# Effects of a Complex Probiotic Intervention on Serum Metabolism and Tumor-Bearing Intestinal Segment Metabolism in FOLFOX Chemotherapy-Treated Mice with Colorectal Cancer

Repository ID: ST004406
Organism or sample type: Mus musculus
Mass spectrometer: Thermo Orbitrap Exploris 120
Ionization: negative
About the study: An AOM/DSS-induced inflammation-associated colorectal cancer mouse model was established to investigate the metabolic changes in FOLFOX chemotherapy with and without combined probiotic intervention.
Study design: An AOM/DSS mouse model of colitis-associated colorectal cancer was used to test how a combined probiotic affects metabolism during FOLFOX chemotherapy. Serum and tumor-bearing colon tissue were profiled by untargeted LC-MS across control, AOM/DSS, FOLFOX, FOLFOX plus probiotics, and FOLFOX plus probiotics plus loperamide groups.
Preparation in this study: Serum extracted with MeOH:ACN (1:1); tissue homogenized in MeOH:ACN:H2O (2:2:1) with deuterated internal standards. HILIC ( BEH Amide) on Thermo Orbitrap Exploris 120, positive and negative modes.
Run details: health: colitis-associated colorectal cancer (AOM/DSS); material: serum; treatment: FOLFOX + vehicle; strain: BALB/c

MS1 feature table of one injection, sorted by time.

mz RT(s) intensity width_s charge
367.097 49 1.4e5 11 -
896.597 49 6.1e5 10 -
239.091 49 3.8e5 5 -
157.050 49 2.8e5 6 -
405.262 49 1.9e5 3 -
432.222 49 1.5e5 6 -
144.967 49 1.4e5 7 -
641.087 49 1.4e5 23 -
417.138 49 1.4e5 3 -
268.029 49 1.3e5 11 -
341.268 50 1.4e6 3 -
369.226 50 1.2e6 6 1
280.066 50 1.1e6 11 1
321.136 50 7.4e5 5 -
359.188 50 6.4e5 3 -
920.596 50 4.6e5 10 1
375.181 50 3.0e5 7 -
307.003 50 2.3e5 7 -
112.015 50 2.3e5 6 -
187.959 50 1.8e5 13 -
998.569 50 1.4e5 8 -
972.551 50 1.2e5 5 -
476.276 50 9.6e4 5 -
117.055 51 2.0e6 2 -
339.252 51 1.4e6 3 -
212.001 51 1.2e6 3 -
278.050 51 8.2e5 11 -
255.045 51 8.2e5 23 -
87.045 51 8.1e5 2 -
89.012 51 8.0e5 13 -
195.086 51 6.1e5 5 -
367.211 51 6.0e5 11 1
171.985 51 5.5e5 9 -
200.128 51 5.3e5 17 -
135.065 51 4.6e5 5 -
261.024 51 4.0e5 10 -
143.071 51 3.9e5 4 -
591.351 51 3.4e5 13 -
192.022 51 2.3e5 17 -
517.387 51 2.3e5 5 -
293.050 51 2.1e5 10 -
361.235 51 1.8e5 3 -
395.169 51 1.7e5 13 -
493.387 51 1.5e5 3 -
465.302 51 1.4e5 4 -
155.020 51 1.4e5 3 -
449.107 51 1.3e5 3 -
970.535 51 1.3e5 8 -
344.959 51 1.2e5 5 -
297.151 51 1.1e5 25 -
304.235 51 1.1e5 13 -
183.102 51 9.4e4 3 -
170.996 51 1.7e6 8 -
169.011 51 1.5e6 14 -
331.190 51 1.2e6 3 -
212.979 51 1.1e6 9 1
892.563 51 7.5e5 9 -
174.055 51 7.3e5 3 -
227.091 51 5.1e5 2 -
329.232 51 5.0e5 9 -
319.120 51 4.3e5 3 -
290.142 51 4.2e5 22 -
325.237 51 4.1e5 3 -
899.679 51 2.8e5 10 -
300.986 51 2.4e5 5 -
365.088 51 2.3e5 13 -
322.977 51 1.6e5 5 -
393.048 51 1.4e5 17 -
229.019 51 1.2e5 8 -
449.325 51 1.0e5 9 -
327.252 52 6.1e5 3 -
299.185 52 3.6e5 4 -
272.991 52 3.3e5 9 -
465.356 52 1.3e5 7 -
461.183 52 9.4e4 10 -
85.065 52 8.7e4 10 -
145.086 52 8.2e4 5 -
254.014 53 9.8e5 20 -
244.997 53 5.3e5 17 -
259.190 53 4.8e5 3 -
361.112 53 4.2e5 4 -
301.091 53 4.0e5 6 -
389.107 53 2.9e5 4 -
257.076 53 2.7e5 5 -
433.001 53 1.8e5 4 -
592.356 53 1.4e5 17 -
173.117 53 1.3e6 5 1
363.072 53 6.3e5 20 -
208.027 53 2.9e5 12 -
377.052 53 1.7e5 7 -
162.981 53 1.6e5 27 -
157.036 53 1.4e5 5 -
296.926 53 1.4e5 9 -
430.206 53 1.3e5 9 -
251.077 53 1.3e5 3 -
126.019 53 1.3e5 17 -
948.579 53 1.2e5 5 -
210.043 54 1.4e6 11 1
244.975 54 9.0e5 8 -
617.270 54 4.1e5 22 1
902.543 54 3.0e5 23 -
324.064 54 2.1e5 8 -
369.067 54 1.4e5 3 -
411.009 54 1.3e5 4 -
831.499 54 1.3e5 13 -
427.012 54 1.2e5 4 -
296.984 54 1.2e5 6 -
490.983 54 1.1e5 5 -
436.076 54 1.1e5 9 -
225.025 54 9.9e4 6 -
154.025 55 1.8e6 6 1
982.620 55 1.6e6 6 1
956.603 55 1.4e6 6 1
391.283 55 1.4e6 4 1
323.002 55 7.4e5 7 -
297.981 55 6.4e5 8 -
1002.588 55 5.6e5 7 1
543.021 55 5.4e5 7 1
533.975 55 4.5e5 7 -
527.048 55 4.1e5 5 -
285.963 55 3.7e5 7 -
980.602 55 3.3e5 6 -
437.072 55 3.2e5 17 -
1030.619 55 2.9e5 7 1
569.330 55 2.9e5 4 -
479.299 55 2.8e5 4 -
377.195 55 2.8e5 15 -
254.989 55 2.1e5 9 -
294.928 55 1.9e5 9 -
618.953 55 1.8e5 6 -
753.995 55 1.6e5 4 -
930.589 55 1.6e5 5 -
411.038 55 1.5e5 7 -
1174.609 55 1.5e5 3 -
739.059 55 1.4e5 7 -
118.992 55 1.3e5 5 -
511.165 55 1.2e5 5 -
165.004 55 2.1e6 7 1
198.028 55 2.0e6 6 -
282.008 55 2.0e6 8 1
653.044 55 1.9e6 4 1
637.070 55 1.6e6 4 1
237.060 55 1.3e6 13 1
518.001 55 1.3e6 5 1
279.034 55 8.8e5 11 -
502.028 55 7.8e5 6 1
669.018 55 6.9e5 4 1
424.085 55 6.2e5 7 1
121.999 55 4.0e5 6 -
978.588 55 3.9e5 6 1
281.087 55 3.7e5 7 -
1006.619 55 3.6e5 7 1
335.077 55 3.5e5 10 -
873.065 55 3.2e5 3 -
1009.703 55 2.9e5 5 1
738.021 55 2.3e5 3 -
561.254 55 2.1e5 6 -
232.027 55 1.8e5 5 -
889.038 55 1.8e5 3 -
330.037 55 1.6e5 11 -
899.593 55 1.6e5 7 -
339.056 55 1.4e5 4 -
287.961 55 1.4e5 4 -
407.979 55 1.3e5 7 -
146.024 55 1.2e5 13 -
199.169 55 1.2e5 19 -
112.051 55 1.1e5 19 -
342.994 55 1.1e5 4 -
887.555 55 1.0e5 23 -
139.001 56 3.2e5 7 -
558.996 56 2.3e5 5 -
349.057 56 2.0e5 5 -
127.014 56 1.9e5 7 -
117.928 56 1.4e5 25 -
233.153 56 1.3e5 25 -
87.014 56 1.2e5 9 -
355.019 56 1.2e5 5 -
143.034 56 9.6e4 11 -
577.372 57 4.5e5 18 1
440.059 57 3.1e5 7 -
194.045 57 3.1e5 17 -
314.063 57 2.9e5 13 -
602.979 57 1.8e5 5 -
117.049 57 1.8e5 5 -
171.051 57 1.7e5 14 -
765.505 57 1.3e5 17 -
128.046 57 1.3e5 5 -
358.006 57 1.2e5 3 -
417.320 57 1.2e5 19 -
323.087 57 1.2e5 13 -
124.040 57 9.5e4 18 -
337.075 57 4.0e5 8 -
149.027 57 3.8e5 11 -
205.159 57 3.4e5 23 -
186.986 57 2.8e5 9 -
206.048 57 2.4e5 13 -
579.265 57 1.5e5 5 -
138.019 57 1.5e5 25 -
741.057 57 1.2e5 3 -
860.532 57 1.0e5 15 -
963.634 57 9.6e4 8 -
433.278 57 9.3e4 8 -
382.113 58 4.7e5 14 1
227.052 58 3.5e5 13 -
186.055 58 2.1e5 11 -
583.221 58 2.0e5 3 -
366.985 58 1.3e5 8 -
537.287 58 1.3e5 9 -
353.049 58 1.2e5 5 -
465.302 58 9.8e4 5 -
467.936 58 8.9e4 5 -
441.247 59 2.4e5 11 -
109.040 59 2.0e5 27 -
448.180 59 1.9e5 6 -
265.066 59 1.8e5 5 -
382.959 59 1.7e5 10 -
961.624 59 1.3e5 11 -
71.050 59 1.3e5 8 -
281.078 59 1.2e5 6 -
297.242 59 1.2e5 13 -
76.970 59 1.1e5 9 -
239.058 59 1.1e5 10 -
483.910 59 8.6e4 5 -
202.071 59 9.6e5 5 1
137.986 59 8.5e5 24 -
147.065 59 3.7e5 14 -
341.109 59 1.7e5 5 -
290.086 59 1.6e5 5 -
443.299 59 1.3e5 19 -
473.200 59 1.0e5 4 -
153.016 59 9.4e4 5 -
295.226 59 8.5e4 7 -
367.097 59 8.0e4 7 -
445.205 60 4.2e5 6 1
541.021 60 2.9e5 9 1
286.068 60 2.9e5 10 -
128.035 60 1.2e5 17 -
238.047 60 1.2e5 9 -
87.045 60 1.2e5 5 -
289.042 60 1.2e5 7 -
171.055 60 1.0e5 13 -
157.086 60 8.7e4 7 -
363.216 61 1.4e6 17 1
125.024 61 3.6e5 11 -
183.015 61 2.4e5 21 -
601.408 61 2.2e5 17 -
478.292 61 1.7e5 12 -
145.050 61 1.6e5 13 -
541.261 61 1.5e5 14 -
593.368 61 1.5e5 19 -
480.307 61 1.4e5 17 -
380.173 61 1.3e5 19 -
226.047 61 1.3e5 9 -
514.322 61 1.2e5 5 -
902.645 61 1.1e5 5 -
248.972 61 8.0e4 7 -
295.102 61 1.2e6 11 1
199.058 61 5.2e5 9 -
313.237 61 4.5e5 11 1
117.051 61 1.9e5 7 -
308.116 61 1.7e5 9 -
308.097 61 1.4e5 10 -
876.626 61 1.1e5 7 -
158.988 61 1.1e5 7 -
763.591 61 8.7e4 6 -
307.093 61 7.7e4 5 -
201.024 62 3.3e5 19 -
202.032 62 1.4e5 6 -
242.021 62 1.2e5 6 -
331.102 62 1.1e5 4 -
383.092 62 1.0e5 8 -
302.042 62 9.2e4 7 -
191.082 62 8.5e4 3 -
228.159 62 7.5e4 4 -
914.548 62 7.4e4 5 -
245.043 62 7.0e4 3 -
137.035 63 5.0e5 5 -
168.033 63 4.2e5 6 -
235.972 63 2.8e5 15 -
257.099 63 1.3e5 7 -
898.581 63 1.3e5 6 -
789.611 63 1.0e5 8 -
209.045 63 1.0e5 4 -
275.043 63 1.0e5 7 -
341.268 63 9.3e4 7 -
155.071 63 8.7e4 4 -
198.112 63 8.7e4 9 -
271.081 63 8.3e4 3 -
606.377 63 6.9e4 4 -
156.990 63 1.2e6 12 -
146.965 63 1.2e6 10 -
99.008 63 9.2e5 7 -
159.029 63 5.1e5 11 -
177.022 63 3.0e5 12 -
242.069 63 3.0e5 5 -
310.113 63 2.3e5 11 -
354.118 63 1.9e5 13 -
143.991 63 1.4e5 6 -
594.376 63 1.3e5 12 -
155.020 63 8.9e4 10 -
361.233 63 8.3e4 4 -
217.002 64 1.5e6 15 1
267.107 64 1.2e6 9 1
253.070 64 2.4e5 5 -
539.247 64 2.0e5 6 -
117.061 64 1.8e5 7 -
162.939 64 1.7e5 10 -
223.019 64 1.3e5 9 -
926.609 64 1.2e5 6 -
555.315 64 1.2e5 5 -
894.625 64 9.5e4 5 -
895.648 64 9.0e4 5 -
193.049 64 8.9e4 5 -
232.923 64 8.9e4 6 -
363.250 64 8.6e4 7 -
118.992 64 8.1e4 11 -
201.112 64 6.3e4 4 -
865.639 65 1.0e6 8 1
377.268 65 5.7e5 5 1
863.624 65 5.1e5 7 1
872.689 65 3.5e5 11 1
511.253 65 3.1e5 5 -
405.284 65 2.6e5 5 -
835.592 65 2.6e5 7 1
327.092 65 2.3e5 5 -
212.040 65 2.1e5 10 -
847.624 65 2.0e5 13 -
891.658 65 1.7e5 6 1
527.320 65 1.7e5 5 -
433.315 65 1.5e5 4 -
429.284 65 1.4e5 5 -
337.235 65 1.3e5 11 -
899.529 65 1.1e5 11 -
575.356 65 1.1e5 8 -
191.001 65 1.1e5 3 -
134.047 65 9.0e4 5 -
148.040 65 7.6e4 6 -
299.097 65 7.5e5 4 -
135.066 65 2.9e5 4 -
431.300 65 1.7e5 5 -
239.076 65 1.4e5 11 -
499.245 65 1.2e5 13 -
251.058 65 1.1e5 3 -
541.336 65 1.1e5 4 -
167.034 65 1.0e5 7 -
337.118 65 9.0e4 11 -
192.050 65 7.6e4 5 -
113.035 65 6.6e4 5 -
867.656 66 8.0e5 6 1
331.077 66 4.4e5 3 -
361.124 66 4.3e5 3 -
163.060 66 1.9e5 6 -
223.081 66 1.2e5 4 -
130.014 66 8.1e4 7 -
88.040 66 7.7e4 3 -
236.092 67 9.6e5 7 1
303.082 67 8.7e5 3 -
111.019 67 6.8e5 3 -
424.196 67 6.8e5 7 1
325.064 67 5.4e5 3 -
116.972 67 3.6e5 4 -
275.093 67 2.8e5 4 -
301.019 67 2.7e5 3 -
476.276 67 1.8e5 13 -
179.996 67 1.5e5 26 -
118.969 67 1.4e5 3 -
262.024 67 1.2e5 4 -
517.255 67 1.2e5 9 -
369.153 67 1.1e5 8 -
72.017 67 8.0e4 4 -
226.011 67 1.5e6 13 1
119.946 67 9.3e5 5 -
605.269 67 6.3e5 3 1
870.623 67 3.3e5 9 1
395.098 67 3.2e5 19 -
121.943 67 3.0e5 5 -
135.920 67 2.7e5 4 -
607.285 67 2.3e5 3 -
452.276 67 2.3e5 7 -
297.073 67 1.8e5 30 -
426.212 67 1.4e5 16 -
192.958 67 1.3e5 3 -
209.948 67 1.3e5 6 -
276.126 67 1.2e5 5 -
448.134 67 1.2e5 3 -
188.034 67 9.4e4 11 -
82.954 67 8.0e4 4 -
199.037 68 6.4e5 11 -
369.059 68 5.6e5 4 -
844.558 68 5.6e5 6 -
200.055 68 4.5e5 4 -
183.006 68 3.1e5 13 -
201.034 68 2.5e5 5 -
367.044 68 2.3e5 4 -
345.154 68 2.0e5 7 -
403.188 68 1.8e5 11 -
898.541 68 1.8e5 6 -
878.518 68 1.8e5 5 1
110.024 68 1.7e5 5 -
205.028 68 1.6e5 19 -
